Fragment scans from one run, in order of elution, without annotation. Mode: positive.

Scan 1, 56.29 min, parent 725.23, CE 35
420.23	100
419.24	67
421.19	15
405.15	2

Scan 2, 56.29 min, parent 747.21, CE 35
685.27	100
441.12	83
687.26	50
603.30	22
729.32	22
329.15	16
426.16	13
411.18	12
645.26	11
732.22	10
719.27	8
717.37	5
686.22	4
657.43	3
585.25	3
442.13	2

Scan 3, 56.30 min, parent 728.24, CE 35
421.19	100
420.23	77
419.23	55
700.50	38
710.51	22
422.21	16
615.42	12
502.26	7
631.33	4
282.20	3
613.21	2
406.25	2

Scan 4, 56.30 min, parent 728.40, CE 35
700.46	100
710.39	81
701.43	45
615.39	40
711.47	31
502.30	26
616.33	15
282.17	12
631.35	11
421.25	11
422.24	10
613.35	9
614.62	7
503.33	6
419.25	6
423.31	6
474.36	6
420.15	6
356.24	5
484.22	5
599.41	5
632.41	5
339.18	5
264.22	4
597.24	4
692.46	4
565.47	4
683.69	3

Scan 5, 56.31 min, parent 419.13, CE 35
404.18	100
389.15	33
386.05	9
405.17	5
401.32	3
371.24	2

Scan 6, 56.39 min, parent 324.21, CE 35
268.12	100
212.13	3
306.22	2

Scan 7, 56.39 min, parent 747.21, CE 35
685.33	100
441.19	70
687.39	45
729.29	23
645.25	21
603.32	20
686.46	16
329.18	14
411.19	11
732.10	8
426.21	7
719.40	6
585.46	6
600.89	6
716.96	5
507.09	5
706.30	4
725.51	4
419.22	4
330.38	3
701.28	3
737.59	3
620.37	3
605.58	3
311.10	2
412.43	2
647.65	2
710.93	2

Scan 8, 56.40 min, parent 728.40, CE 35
700.45	100
710.42	83
701.51	45
615.36	35
711.49	33
502.29	23
616.36	14
282.23	11
631.41	11
613.40	7
503.28	6
632.50	5
356.18	5
683.41	5
474.37	4
264.08	4
422.25	4
484.33	4
682.49	4
599.52	4
614.46	4
565.32	4
597.25	3
693.44	3
420.49	3
684.43	3
421.50	3
692.65	3

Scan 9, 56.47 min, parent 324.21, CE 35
268.12	100
212.01	4
306.07	3

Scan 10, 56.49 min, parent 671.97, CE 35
653.63	100
654.39	34
489.05	32
656.09	31
413.22	29
628.44	24
535.21	21
611.99	20
463.09	19
383.14	19
567.07	19
634.12	18
207.09	17
509.33	17
491.31	14
626.45	14
662.64	14
447.30	14
498.15	12
632.04	12
624.57	12
478.01	12
549.31	12
639.13	11
594.35	11
466.91	10
590.80	10
627.60	10

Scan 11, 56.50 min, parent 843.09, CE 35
824.26	100
606.03	50
557.96	23
678.45	22
699.66	22
743.71	20
680.13	20
390.38	17
559.51	16
668.02	12
713.27	12
486.91	11
664.11	10
542.46	9
563.20	8
577.44	6
512.21	6
439.01	5

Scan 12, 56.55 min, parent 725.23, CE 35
419.17	100
404.24	3
389.10	3

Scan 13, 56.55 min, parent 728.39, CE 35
700.51	100
710.36	54
615.32	41
502.28	19
631.40	11
282.19	9
421.24	7
420.20	6
474.32	6
587.50	5
682.55	5
422.26	5
339.34	4
516.20	4
683.27	4
599.51	4
613.33	4
565.31	3
677.14	3
597.67	3
692.49	3
684.22	2
500.52	2
402.33	2

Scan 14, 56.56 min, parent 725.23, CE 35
419.22	100
420.22	30

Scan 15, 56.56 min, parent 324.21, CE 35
268.14	100
212.11	3
306.20	2

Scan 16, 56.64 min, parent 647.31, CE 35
485.39	100
425.08	22
383.09	17
443.26	16
407.17	7
389.20	3

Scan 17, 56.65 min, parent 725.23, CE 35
419.26	100
389.20	3
403.97	3

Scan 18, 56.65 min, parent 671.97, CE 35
652.80	100
628.43	82
653.79	74
654.40	45
610.44	35
640.55	34
441.26	34
491.56	32
207.18	32
509.07	31
569.34	30
442.22	28
464.46	27
437.33	27
625.97	27
565.17	24
662.82	24
621.92	23
574.16	22
393.00	21
572.17	21
498.63	20
381.33	20
591.39	20
611.35	18
295.27	16
487.11	16
414.49	16

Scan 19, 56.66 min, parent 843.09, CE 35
807.06	100
824.33	73
698.96	38
823.34	37
477.97	34
577.01	28
814.48	28
488.66	27
825.30	26
282.99	22
679.35	18
783.89	17
356.33	16
663.90	16
711.05	14
811.13	14
763.05	13
576.23	12
707.62	11
536.44	11
715.25	11
789.17	8
680.97	5
302.96	5

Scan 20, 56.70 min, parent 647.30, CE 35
485.30	100
425.07	17
443.27	12
383.24	12
407.21	7
311.17	3
469.24	2
629.46	2

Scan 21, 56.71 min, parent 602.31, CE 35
473.25	100
370.27	14
295.15	9
584.25	7
455.29	6
277.31	5
527.34	4
287.22	3

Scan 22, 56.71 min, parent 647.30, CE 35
486.34	100
426.14	19
485.28	15
444.26	13
384.27	11
383.11	11
425.01	6
408.11	6
631.25	5
630.09	4
442.73	3
407.20	3
292.98	3
390.16	2
282.45	2

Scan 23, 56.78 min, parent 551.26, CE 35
287.12	100

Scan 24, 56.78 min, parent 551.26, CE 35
287.12	100
288.21	49
533.24	3
534.30	2

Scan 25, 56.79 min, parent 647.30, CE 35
485.23	100
425.08	23
443.10	16
383.12	15
407.34	8
629.30	4
389.38	3
311.18	2

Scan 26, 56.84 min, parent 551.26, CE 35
287.15	100

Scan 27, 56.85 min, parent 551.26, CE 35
287.11	100
288.19	23
533.21	2

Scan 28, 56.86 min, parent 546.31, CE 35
528.96	100
527.90	77
187.12	58
465.96	50
462.20	48
485.61	42
464.64	41
500.36	40
265.03	39
457.10	35
488.13	35
537.05	34
516.24	29
510.18	28
503.04	27
289.01	24
460.09	24
441.80	24
426.45	23
533.50	22
380.30	22
242.09	21
340.16	21
440.75	21
353.60	20
501.94	20
429.42	20
442.67	19

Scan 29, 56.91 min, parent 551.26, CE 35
287.11	100

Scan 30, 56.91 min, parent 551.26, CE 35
287.12	100
288.21	18
533.23	2

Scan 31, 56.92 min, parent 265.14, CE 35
248.11	100
230.12	22
206.09	20
220.10	11
224.94	8
238.17	8
174.10	8
202.20	7
224.18	7
191.75	6
140.04	5
163.10	5
162.03	5
210.13	5
176.01	4
188.00	4
187.24	4
249.27	4
153.11	4
239.13	3
152.12	3
129.99	3
178.08	3
118.64	3
164.21	3
105.09	3
251.26	3
195.13	3

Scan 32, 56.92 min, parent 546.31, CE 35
528.07	100
528.91	28
509.89	17
423.35	16
400.47	16
537.30	15
441.37	15
538.26	15
345.14	13
474.82	12
459.77	12
357.33	11
529.72	11
442.03	11
332.05	10
469.47	10
340.95	9
399.25	9
415.90	8
433.96	8
502.11	8
282.20	8
487.83	8
523.66	7
465.42	7
214.15	7
336.27	7
358.73	7

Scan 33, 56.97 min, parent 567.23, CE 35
303.11	100
549.39	48
285.16	16
548.57	11
320.74	9
521.49	5
210.89	5
413.15	4
523.37	4
267.21	4
405.19	3
545.60	3
239.10	3
507.61	3
241.23	3
531.31	3
530.23	2
258.94	2
476.89	2
391.60	2

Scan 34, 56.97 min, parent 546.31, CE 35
528.07	100
527.40	66
529.09	61
493.13	46
489.96	45
371.25	35
424.23	31
525.46	31
537.02	30
341.46	29
384.17	27
442.81	27
509.88	26
441.20	26
464.95	26
329.32	24
366.20	23
428.30	23
495.53	21
304.92	19
231.09	19
400.26	19
239.11	18
167.97	18
385.05	17
381.31	17
265.03	16
446.13	16

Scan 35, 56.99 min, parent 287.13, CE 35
269.04	100
161.00	20
152.94	19
259.01	10
241.08	9
272.14	6
255.20	6
231.15	6
245.09	5
213.12	5
186.98	5
226.86	5
225.05	4
209.05	4
243.19	4
197.06	4
276.89	3
277.94	3
203.11	3
205.87	3
179.14	3
251.19	3
222.95	3
135.17	2
257.19	2
239.62	2
154.79	2

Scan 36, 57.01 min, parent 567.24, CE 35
303.11	100
549.24	46
548.54	16
320.69	16
413.22	7
531.42	5
550.31	5
285.05	4
267.13	4
485.34	4
387.19	4
377.32	3
505.27	3
251.23	3
551.80	3
507.50	3
520.24	3
535.30	3
238.99	3
240.95	3
450.12	2
536.50	2
463.21	2
523.55	2
495.53	2

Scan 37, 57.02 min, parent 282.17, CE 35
264.96	100
264.10	66
240.93	18
254.22	18
165.93	18
272.91	12
236.10	10
169.90	10
246.12	9
203.59	8
247.23	8
282.33	7
150.99	6
240.01	6
200.34	5
250.19	4
190.93	4
174.15	4
217.94	4
219.98	4
209.82	4
194.38	4
147.97	4
148.93	3
160.04	3
222.11	3
192.36	3
136.06	3

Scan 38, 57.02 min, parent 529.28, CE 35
247.11	100
264.87	72
510.88	52
485.43	46
229.12	39
519.91	32
418.20	26
415.33	24
492.96	23
266.46	21
343.20	21
499.14	21
390.19	20
200.94	20
399.17	20
445.31	18
441.23	16
511.52	15
514.12	15
424.52	15
170.12	15
487.82	15
529.17	14
477.23	14
384.86	14
394.97	13
366.09	13
443.41	13

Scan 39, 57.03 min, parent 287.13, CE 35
269.14	100
161.05	19
152.91	13
243.13	12
268.17	10
245.20	9
241.17	7
259.16	6
227.13	5
229.06	5
255.04	4
271.95	4
230.77	4
135.04	3
213.09	3
269.97	3
159.07	2
161.98	2
256.13	2
179.09	2
163.04	2
246.00	2
250.66	2
261.27	2

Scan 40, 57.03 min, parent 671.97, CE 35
654.11	100
649.27	74
565.35	40
530.99	39
640.05	36
207.13	36
650.86	35
653.04	35
584.72	34
420.24	30
609.43	21
656.14	21
612.00	20
592.92	19
568.59	19
635.26	19
510.17	19
408.45	19
582.10	18
493.18	17
551.43	16
628.18	16
428.02	14
625.26	14
517.20	13
588.74	13
426.53	13
467.82	12

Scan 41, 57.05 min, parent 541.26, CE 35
217.16	100
235.13	100
523.22	27
505.15	21
522.43	8
271.00	7
497.60	7
306.98	6
360.97	5
421.20	4
277.17	4
251.33	4
288.99	4
479.12	4
391.66	3
175.18	3
453.16	3
397.34	3
481.77	3
204.99	2
189.36	2
163.02	2
369.40	2
383.41	2
229.12	2
316.19	2
487.08	2
532.68	2

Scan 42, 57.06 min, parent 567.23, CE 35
303.16	100
549.21	43
548.52	18
523.34	14
320.75	13
421.21	9
285.24	7
537.49	7
403.78	5
343.31	5
520.81	5
543.25	5
306.94	5
531.34	5
251.25	4
351.14	4
476.75	4
507.26	4
509.22	4
442.22	4
462.93	4
512.26	4
435.08	4
205.22	4
547.47	4
405.39	4
505.41	4
521.65	4

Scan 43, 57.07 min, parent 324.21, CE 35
268.14	100
212.05	3
306.18	2

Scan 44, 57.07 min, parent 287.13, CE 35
269.12	100
160.98	25
152.98	17
268.30	17
255.06	11
231.10	10
259.19	9
206.09	5
243.06	5
251.12	5
245.97	5
191.12	5
222.95	4
267.08	4
256.20	4
241.11	4
245.13	4
197.06	4
244.29	4
124.96	3
201.06	3
213.07	3
186.28	3
229.14	3
215.16	3
225.16	3
135.01	3
233.24	3

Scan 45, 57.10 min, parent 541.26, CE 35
217.12	100
235.14	87
523.02	24
307.13	12
505.19	8
288.97	6
270.83	5
162.79	5
487.62	5
523.77	3
178.99	3
293.19	3
397.02	3
532.20	2
526.85	2
327.25	2
423.58	2
186.93	2
506.08	2
497.30	2

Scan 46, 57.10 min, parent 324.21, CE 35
268.15	100
212.03	3
306.15	3

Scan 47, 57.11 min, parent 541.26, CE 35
217.12	100
218.12	99
235.04	94
236.07	83
524.23	56
523.34	19
307.08	18
506.27	14
289.09	12
482.17	11
525.24	7
497.23	7
362.32	6
439.31	6
215.94	6
162.98	5
487.68	5
498.46	5
505.55	5
466.78	5
203.02	5
309.22	5
379.89	4
171.70	4
409.37	4
272.25	4
510.05	4
397.32	4

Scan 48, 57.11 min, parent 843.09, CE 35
813.04	100
582.19	74
751.93	56
837.63	55
569.06	50
521.51	47
799.31	44
741.43	41
612.82	41
773.87	34
577.26	33
696.37	33
365.16	31
798.67	26
706.50	26
822.35	25
755.62	24
777.83	22
806.71	19
663.25	17
819.40	17
659.67	14
770.71	12

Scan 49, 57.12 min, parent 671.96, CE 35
653.31	100
654.19	43
465.25	38
642.08	25
628.40	24
597.31	20
323.29	16
383.08	14
467.01	14
617.17	14
672.28	13
611.99	12
311.41	11
556.76	11
618.40	10
342.07	9
225.13	9
361.18	9
550.64	9
353.19	8
539.30	8
345.28	8
634.49	8
193.05	8
375.24	7
424.88	7
637.51	7
395.47	6

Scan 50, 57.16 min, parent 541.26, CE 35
217.10	100
235.11	82
523.13	22
307.03	13
289.05	7
505.17	6
524.07	5
497.54	5
481.57	4
161.00	4
187.08	3
479.48	3
427.46	3
425.22	3
175.06	3
162.80	3
319.21	2
487.14	2
368.94	2
495.21	2

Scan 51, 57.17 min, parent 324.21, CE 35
268.16	100
212.14	3
306.13	3

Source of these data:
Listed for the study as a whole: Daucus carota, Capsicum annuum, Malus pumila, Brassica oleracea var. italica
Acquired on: LTQ-FT (Thermo Fisher Scientific)
Run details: isolate: KDRI2022_SE62_KP010; tissue: peeled fruit; organism: Citrus unshiu
Project: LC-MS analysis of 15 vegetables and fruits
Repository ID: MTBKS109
